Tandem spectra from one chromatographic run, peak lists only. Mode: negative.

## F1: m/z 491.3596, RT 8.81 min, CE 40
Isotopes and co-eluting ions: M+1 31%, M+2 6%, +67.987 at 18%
311.2348:71 310.2321:80 305.1787:80 301.8083:80 301.7729:82 135.9332:74 128.8305:77 61.9873:100

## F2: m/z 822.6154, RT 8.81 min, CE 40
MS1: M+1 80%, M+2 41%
301.8059:9 301.7722:7 280.1068:5 275.1248:5 182.1268:6 128.8661:5 79.9520:5 61.9870:100 59.0126:7

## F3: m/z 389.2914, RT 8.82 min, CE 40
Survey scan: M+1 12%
355.0015:30 338.3546:26 301.7733:26 241.0403:25 151.1936:24 114.0604:28 107.8716:23 69.8999:22 59.0127:100

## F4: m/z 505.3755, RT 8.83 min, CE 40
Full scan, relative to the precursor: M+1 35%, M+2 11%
478.3288:6 445.3589:9 301.8002:7 179.7827:6 93.9061:5 59.0125:100

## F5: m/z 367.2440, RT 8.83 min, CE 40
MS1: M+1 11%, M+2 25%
301.7868:100 137.9492:27 91.0644:24 61.9872:27 59.0129:25

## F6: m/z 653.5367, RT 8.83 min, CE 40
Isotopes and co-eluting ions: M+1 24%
390.2176:30 301.7825:43 165.1649:32 143.0278:25 59.0127:100

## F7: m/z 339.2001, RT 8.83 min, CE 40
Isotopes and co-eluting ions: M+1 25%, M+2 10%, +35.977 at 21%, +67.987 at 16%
339.1995:100 301.7762:9 194.1396:6 183.0113:38 163.0778:6 134.8475:6 94.8844:7 70.9299:6 65.8935:5

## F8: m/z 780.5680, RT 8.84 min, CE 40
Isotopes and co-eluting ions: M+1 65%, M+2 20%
301.7860:11 270.9119:7 137.8994:8 86.0221:8 61.9871:100

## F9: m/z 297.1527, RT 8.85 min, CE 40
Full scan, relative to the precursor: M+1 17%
297.1533:100 183.0113:50 176.0025:8 170.1329:7 53.0103:7

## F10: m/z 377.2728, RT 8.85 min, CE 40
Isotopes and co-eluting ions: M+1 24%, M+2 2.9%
301.8028:100 278.6783:79 211.3560:72 88.2897:71 65.3943:78 62.1569:70

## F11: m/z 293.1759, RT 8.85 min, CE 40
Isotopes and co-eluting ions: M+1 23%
293.1783:70 274.8800:7 249.1857:18 236.1053:77 221.1546:100 220.1458:50 215.0246:6 193.1590:51 192.1152:21 177.0909:8 171.9357:6 166.0949:6 136.0885:23 119.1388:6 96.9589:36 79.9563:7 71.0127:10

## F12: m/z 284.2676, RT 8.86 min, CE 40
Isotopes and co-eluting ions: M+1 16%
284.2673:100 237.7160:5 202.8671:5 131.5691:5 117.8259:5 80.4604:5 80.4246:5 72.4051:5 61.5207:6

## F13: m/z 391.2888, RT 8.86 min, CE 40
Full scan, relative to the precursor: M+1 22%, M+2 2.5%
331.2682:2 301.8115:1 301.7725:2 59.0125:100

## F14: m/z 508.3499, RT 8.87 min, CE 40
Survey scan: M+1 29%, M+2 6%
446.7863:23 363.6843:20 301.8051:38 173.0420:20 67.0687:20 61.9869:100

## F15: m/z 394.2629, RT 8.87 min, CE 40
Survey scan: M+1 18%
345.7402:17 301.7848:31 216.0269:19 85.9275:17 78.0395:15 61.9870:100 59.0128:26

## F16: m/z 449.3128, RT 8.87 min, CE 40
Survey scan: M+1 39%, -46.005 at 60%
423.1083:63 301.8000:100 101.7937:60 86.0216:52 61.8393:50

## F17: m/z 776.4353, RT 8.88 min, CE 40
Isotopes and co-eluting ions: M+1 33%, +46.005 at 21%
776.4307:53 512.0823:23 451.4511:100 301.7893:85 202.2421:21 124.0395:22 61.9872:28

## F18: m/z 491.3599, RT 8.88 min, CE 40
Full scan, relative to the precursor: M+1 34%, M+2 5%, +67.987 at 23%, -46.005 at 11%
395.7446:33 308.0768:33 301.8108:100 301.7686:70 170.8187:30

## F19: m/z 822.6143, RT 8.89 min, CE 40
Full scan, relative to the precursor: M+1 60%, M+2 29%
488.6761:6 475.2097:6 394.7860:6 301.7762:10 242.8972:7 191.9684:6 61.9870:100

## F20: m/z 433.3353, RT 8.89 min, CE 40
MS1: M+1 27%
301.8042:29 249.3669:17 168.3854:20 165.2523:18 105.4273:19 104.1824:19 83.1475:19 77.6380:19 59.0125:100

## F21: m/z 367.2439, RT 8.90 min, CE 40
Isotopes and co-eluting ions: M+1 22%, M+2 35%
301.7842:100 163.7641:61 108.5668:63 83.5991:56 77.6362:64 71.8941:60

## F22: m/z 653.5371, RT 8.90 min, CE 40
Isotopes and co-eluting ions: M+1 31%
361.8484:26 135.2204:26 59.0126:100

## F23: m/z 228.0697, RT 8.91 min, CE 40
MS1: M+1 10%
228.0691:100 199.9234:10 156.0114:90 141.0006:34 92.0497:15 79.8954:7 63.9612:11

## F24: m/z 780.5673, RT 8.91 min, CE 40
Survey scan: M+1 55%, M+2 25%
560.6354:6 433.7661:6 301.7888:9 207.9221:6 146.9784:6 88.0434:5 61.9871:100

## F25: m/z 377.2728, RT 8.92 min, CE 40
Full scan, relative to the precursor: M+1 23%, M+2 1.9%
301.7832:100 175.3723:72 118.0637:64 90.7282:69 72.8616:60 66.3345:62 56.7379:56 53.8677:70

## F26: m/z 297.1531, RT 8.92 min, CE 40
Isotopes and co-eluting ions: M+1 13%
297.1530:100 194.1288:6 183.0113:47 170.1680:7 133.8580:6 62.9844:7

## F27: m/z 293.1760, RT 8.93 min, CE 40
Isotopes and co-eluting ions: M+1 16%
293.1775:66 269.7849:7 249.1864:17 236.1048:78 221.1542:100 220.1467:49 205.1222:8 193.1586:49 192.1151:23 177.0902:7 141.9434:5 136.0886:22 96.9587:29 96.9528:6

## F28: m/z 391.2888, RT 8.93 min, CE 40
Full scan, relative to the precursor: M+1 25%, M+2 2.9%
331.2683:3 301.7849:1 59.0125:100

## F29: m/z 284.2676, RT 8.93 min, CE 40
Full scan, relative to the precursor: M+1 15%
284.2677:100 265.6020:5 259.9902:5 155.4546:5 140.3293:5 111.4789:6 107.8463:5 82.6112:5 80.5168:5 79.5821:5 67.3312:4

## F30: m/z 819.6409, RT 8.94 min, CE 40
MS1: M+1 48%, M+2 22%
627.5236:100 349.0413:25 301.8004:42 232.7637:25 207.1969:23

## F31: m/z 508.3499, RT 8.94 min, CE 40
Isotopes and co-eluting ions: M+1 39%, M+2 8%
301.7815:39 280.2702:19 114.0030:17 61.9869:100

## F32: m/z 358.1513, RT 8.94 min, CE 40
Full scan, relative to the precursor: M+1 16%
310.8836:32 298.1302:37 184.0429:63 179.9162:38 59.0128:100

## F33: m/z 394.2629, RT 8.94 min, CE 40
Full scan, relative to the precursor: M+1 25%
360.0848:14 312.1283:17 301.7971:27 262.7909:14 170.1964:16 141.9735:16 61.9871:100

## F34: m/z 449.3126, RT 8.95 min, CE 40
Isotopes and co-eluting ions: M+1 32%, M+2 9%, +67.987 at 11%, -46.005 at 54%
301.7958:91 233.6770:84 190.5501:87 164.9978:100 156.5651:86 88.4300:93 50.2327:87

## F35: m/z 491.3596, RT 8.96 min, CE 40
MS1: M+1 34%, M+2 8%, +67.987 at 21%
301.7946:100 144.1309:23 117.0513:19 73.2578:19 54.3069:17 52.6790:19

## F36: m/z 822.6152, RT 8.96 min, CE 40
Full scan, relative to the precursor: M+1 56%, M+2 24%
670.4847:7 507.2644:6 454.0771:6 301.8008:9 195.8612:6 155.0847:6 155.0699:6 138.0147:6 126.0609:6 61.9870:100 59.0130:6

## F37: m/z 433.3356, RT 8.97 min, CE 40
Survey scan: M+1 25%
332.9285:21 301.7965:36 246.8872:23 59.0124:100

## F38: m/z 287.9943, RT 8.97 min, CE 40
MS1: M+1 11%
123.4372:10 111.5818:8 88.2593:8 86.8732:9 59.0125:100 57.5145:9 54.2430:8 50.5378:8 50.4474:8

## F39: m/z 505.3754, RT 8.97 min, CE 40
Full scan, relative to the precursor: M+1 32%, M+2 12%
445.3547:8 330.2250:6 301.7905:11 59.0125:100 58.0546:5

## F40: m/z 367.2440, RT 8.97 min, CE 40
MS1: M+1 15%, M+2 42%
242.7633:79 182.0576:100

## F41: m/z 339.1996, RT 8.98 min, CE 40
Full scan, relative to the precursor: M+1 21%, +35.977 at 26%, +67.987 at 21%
339.1994:100 301.7976:11 301.7614:5 184.9665:4 183.0113:37 143.1281:5

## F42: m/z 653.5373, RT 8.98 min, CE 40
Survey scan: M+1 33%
530.8160:28 301.7775:40 283.2729:34 197.9968:30 193.1448:29 59.0127:100

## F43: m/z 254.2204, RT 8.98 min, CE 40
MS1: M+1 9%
254.2204:100 158.0527:7 66.8998:6 64.9735:7

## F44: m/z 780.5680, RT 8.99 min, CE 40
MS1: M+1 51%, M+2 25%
341.1969:7 330.2980:6 301.7782:8 221.8736:7 62.9277:6 61.9871:100

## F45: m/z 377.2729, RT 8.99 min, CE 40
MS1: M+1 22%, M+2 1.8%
301.7953:100 206.7426:36 107.3412:38 72.7063:40 52.4043:31

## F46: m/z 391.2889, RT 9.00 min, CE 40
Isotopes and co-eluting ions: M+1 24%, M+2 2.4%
331.2682:2 301.7927:1 59.0125:100

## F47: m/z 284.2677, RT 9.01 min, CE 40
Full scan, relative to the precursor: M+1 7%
284.2676:100 247.6913:5 179.1592:5 111.9714:5 56.7903:5 51.3926:5

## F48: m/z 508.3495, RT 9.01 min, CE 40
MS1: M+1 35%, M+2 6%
490.8026:19 301.7981:57 265.9308:20 61.9873:100

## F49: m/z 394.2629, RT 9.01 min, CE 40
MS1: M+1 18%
385.9310:15 374.4021:15 314.3362:16 312.1711:17 301.7953:23 237.8905:17 92.1220:15 82.0698:15 79.8809:14 61.9870:100 59.0127:22

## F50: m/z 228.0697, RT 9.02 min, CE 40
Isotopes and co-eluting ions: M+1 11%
228.0696:100 156.0112:79 141.0004:32 108.0200:12 93.0331:14 92.0496:14 68.8976:9

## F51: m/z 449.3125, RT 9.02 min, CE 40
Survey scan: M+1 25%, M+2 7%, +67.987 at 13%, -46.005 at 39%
362.9605:75 301.7998:100 257.8223:90 221.1627:77 171.1140:74 103.0749:78 59.9971:69

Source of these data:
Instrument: Thermo Q Exactive HF hybrid Orbitrap
Run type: blank
Project: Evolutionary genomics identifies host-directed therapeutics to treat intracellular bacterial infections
